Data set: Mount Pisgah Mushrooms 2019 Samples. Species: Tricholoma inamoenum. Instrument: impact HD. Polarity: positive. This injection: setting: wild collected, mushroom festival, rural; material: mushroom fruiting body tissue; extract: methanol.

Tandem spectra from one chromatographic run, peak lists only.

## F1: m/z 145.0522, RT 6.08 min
```text
(95.0174 : 3.4)
(101.0110 : 4.1)
(128.0232 : 100.0)
(129.0221 : 14.5)
(130.0196 : 2.6)
(145.0522 : 24.0)
```

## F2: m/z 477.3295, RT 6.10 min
```text
(203.1560 : 1.9)
(211.0907 : 1.7)
(251.0288 : 1.7)
(413.2529 : 1.8)
(461.1933 : 2.5)
(475.3327 : 2.0)
(477.3292 : 100.0)
```

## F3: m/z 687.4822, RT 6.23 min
```text
(301.1982 : 3.6)
(335.2078 : 6.0)
(373.2321 : 4.8)
(391.2445 : 6.1)
(641.8788 : 2.4)
(684.4268 : 1.9)
(684.4823 : 2.5)
(685.4659 : 40.1)
(687.4827 : 100.0)
```

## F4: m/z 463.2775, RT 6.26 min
```text
(107.0579 : 2.3)
(123.0594 : 2.3)
(131.0224 : 2.3)
(355.2153 : 33.1)
(356.2152 : 7.2)
(405.2243 : 2.7)
(463.2775 : 100.0)
```

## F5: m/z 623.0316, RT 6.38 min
```text
(393.9635 : 14.5)
(413.9718 : 13.2)
(415.9633 : 13.9)
(455.9814 : 10.7)
(475.9880 : 13.3)
(477.9865 : 31.6)
(540.0039 : 89.9)
(541.0087 : 10.4)
(558.0146 : 33.2)
(623.0327 : 100.0)
```

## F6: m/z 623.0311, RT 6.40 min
```text
(331.9435 : 9.5)
(393.9642 : 17.8)
(413.9686 : 11.4)
(415.9645 : 11.6)
(455.9828 : 14.6)
(475.9881 : 16.2)
(477.9845 : 33.4)
(540.0045 : 85.4)
(558.0129 : 26.4)
(623.0322 : 100.0)
```

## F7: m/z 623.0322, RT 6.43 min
```text
(393.9637 : 14.0)
(413.9686 : 9.5)
(415.9645 : 14.3)
(455.9836 : 17.1)
(475.9897 : 13.1)
(477.9856 : 31.7)
(540.0029 : 90.3)
(541.0063 : 7.8)
(558.0169 : 29.0)
(623.0317 : 100.0)
```

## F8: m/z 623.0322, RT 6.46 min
```text
(331.9442 : 8.9)
(393.9616 : 20.2)
(413.9694 : 14.8)
(415.9629 : 10.8)
(455.9818 : 19.1)
(475.9878 : 12.6)
(477.9838 : 33.8)
(540.0032 : 91.6)
(558.0141 : 29.1)
(623.0318 : 100.0)
```

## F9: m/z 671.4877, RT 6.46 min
```text
(122.0752 : 2.0)
(132.0754 : 2.4)
(319.2115 : 4.9)
(329.2821 : 6.2)
(375.2430 : 3.9)
(530.4455 : 3.5)
(575.5017 : 6.0)
(669.4593 : 3.6)
(671.4868 : 100.0)
```

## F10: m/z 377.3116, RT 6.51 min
```text
(142.0542 : 11.7)
(149.1069 : 12.9)
(157.0780 : 100.0)
(158.0815 : 16.9)
(159.0939 : 57.6)
(160.0982 : 8.6)
(171.0935 : 17.5)
(197.1143 : 8.6)
(250.1555 : 8.8)
(377.3126 : 86.1)
```

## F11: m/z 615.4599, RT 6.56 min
```text
(176.0427 : 3.8)
(266.9868 : 2.6)
(303.2148 : 2.7)
(317.1988 : 6.7)
(335.2087 : 28.0)
(336.2131 : 6.2)
(365.1015 : 3.0)
(613.3502 : 2.7)
(613.4324 : 4.6)
(615.4587 : 100.0)
```

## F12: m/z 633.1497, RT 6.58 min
```text
(223.0445 : 1.6)
(225.0434 : 1.0)
(277.2004 : 1.1)
(337.2644 : 2.6)
(356.0640 : 1.5)
(357.0615 : 3.6)
(357.1981 : 1.0)
(361.0250 : 1.2)
(631.4531 : 1.3)
(633.1503 : 100.0)
```

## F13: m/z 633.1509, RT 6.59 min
```text
(184.9590 : 3.9)
(197.0586 : 2.8)
(277.1966 : 2.9)
(301.0602 : 2.9)
(355.0569 : 3.1)
(357.0587 : 6.2)
(357.1871 : 4.3)
(437.1886 : 2.9)
(631.4443 : 5.7)
(633.1505 : 100.0)
```

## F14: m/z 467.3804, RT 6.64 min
```text
(151.1281 : 5.5)
(163.1271 : 6.5)
(164.0573 : 6.3)
(172.0959 : 5.6)
(465.1873 : 7.6)
(465.2347 : 9.3)
(465.3398 : 9.8)
(467.3787 : 100.0)
```

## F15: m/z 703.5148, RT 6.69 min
```text
(176.0471 : 5.9)
(262.2481 : 5.2)
(293.2039 : 4.4)
(367.2396 : 4.4)
(399.1901 : 5.2)
(423.2603 : 6.2)
(520.4689 : 4.4)
(602.5176 : 4.2)
(644.0139 : 4.4)
(703.5139 : 100.0)
```

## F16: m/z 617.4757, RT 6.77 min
```text
(335.2077 : 49.8)
(393.9625 : 21.6)
(455.9808 : 19.7)
(475.9959 : 27.4)
(477.9872 : 47.9)
(540.0024 : 99.5)
(558.0140 : 39.7)
(615.4578 : 100.0)
(615.5811 : 32.8)
(617.4727 : 41.6)
```

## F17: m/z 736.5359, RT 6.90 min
```text
(163.9861 : 3.8)
(461.2054 : 4.0)
(575.4953 : 4.8)
(576.5065 : 3.3)
(597.4802 : 3.2)
(619.4749 : 5.9)
(717.4421 : 2.7)
(733.5535 : 10.4)
(734.5508 : 7.3)
(736.5402 : 100.0)
```

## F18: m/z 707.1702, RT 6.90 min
```text
(107.0562 : 3.1)
(121.0740 : 1.9)
(235.0723 : 1.7)
(355.0592 : 1.8)
(357.0615 : 2.7)
(622.0266 : 3.7)
(704.5107 : 2.0)
(705.4828 : 3.9)
(705.5239 : 4.6)
(707.1703 : 100.0)
```

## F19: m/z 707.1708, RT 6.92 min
```text
(176.0426 : 1.4)
(259.1903 : 1.2)
(285.0005 : 1.1)
(286.9982 : 1.1)
(299.0514 : 1.4)
(355.0582 : 1.4)
(356.0631 : 1.5)
(357.0611 : 1.1)
(705.5347 : 1.9)
(707.1701 : 100.0)
```

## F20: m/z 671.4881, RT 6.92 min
```text
(150.0209 : 2.5)
(176.0435 : 2.5)
(184.8706 : 2.3)
(232.1892 : 2.7)
(239.0791 : 3.0)
(335.2086 : 8.0)
(336.2117 : 4.2)
(391.2454 : 5.7)
(576.5098 : 2.7)
(671.4872 : 100.0)
```

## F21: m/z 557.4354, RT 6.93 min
```text
(122.0711 : 4.2)
(145.0538 : 7.8)
(236.1038 : 3.6)
(557.4377 : 100.0)
```

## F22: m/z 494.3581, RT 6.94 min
```text
(105.0430 : 4.0)
(216.0827 : 6.1)
(260.1121 : 6.9)
(274.1302 : 4.3)
(369.2226 : 6.2)
(370.2281 : 7.7)
(410.2601 : 7.2)
(424.2771 : 13.5)
(476.3492 : 7.6)
(494.3588 : 100.0)
```

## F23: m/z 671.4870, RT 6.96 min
```text
(109.0745 : 3.8)
(176.0447 : 3.4)
(335.2109 : 6.0)
(337.2642 : 3.4)
(391.2357 : 5.8)
(443.3045 : 4.0)
(531.3623 : 4.9)
(669.3348 : 3.6)
(669.4627 : 9.3)
(671.4858 : 100.0)
```

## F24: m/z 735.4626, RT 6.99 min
```text
(120.9393 : 31.4)
(163.9874 : 16.8)
(575.5062 : 29.1)
(597.4866 : 49.1)
(598.4866 : 20.2)
(619.4694 : 100.0)
(620.4757 : 49.4)
(717.4439 : 55.4)
(718.4575 : 23.3)
(733.5355 : 20.8)
```

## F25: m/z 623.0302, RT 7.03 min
```text
(331.9421 : 9.9)
(393.9637 : 12.9)
(413.9700 : 11.9)
(415.9669 : 11.6)
(455.9830 : 17.1)
(475.9869 : 18.9)
(477.9840 : 27.4)
(540.0032 : 85.4)
(558.0146 : 24.9)
(623.0320 : 100.0)
```

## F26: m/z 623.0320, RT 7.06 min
```text
(331.9426 : 9.9)
(393.9628 : 14.9)
(413.9702 : 9.2)
(415.9655 : 9.6)
(455.9832 : 16.1)
(475.9904 : 21.7)
(477.9841 : 34.3)
(540.0029 : 92.0)
(558.0151 : 30.4)
(623.0329 : 100.0)
```

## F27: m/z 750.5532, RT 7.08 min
```text
(496.3247 : 0.6)
(750.5524 : 100.0)
```

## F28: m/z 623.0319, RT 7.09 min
```text
(393.9635 : 11.7)
(413.9686 : 9.4)
(415.9661 : 8.3)
(455.9806 : 11.5)
(475.9905 : 13.7)
(477.9855 : 23.4)
(540.0029 : 84.6)
(541.0085 : 7.9)
(558.0165 : 20.2)
(623.0316 : 100.0)
```

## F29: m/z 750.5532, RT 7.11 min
```text
(496.3233 : 0.6)
(750.5529 : 100.0)
```

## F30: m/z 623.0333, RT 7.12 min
```text
(145.0523 : 31.2)
(393.9617 : 24.0)
(413.9692 : 10.9)
(415.9680 : 11.8)
(455.9835 : 13.5)
(475.9880 : 12.1)
(477.9835 : 27.8)
(540.0032 : 90.6)
(558.0116 : 19.5)
(623.0301 : 100.0)
```
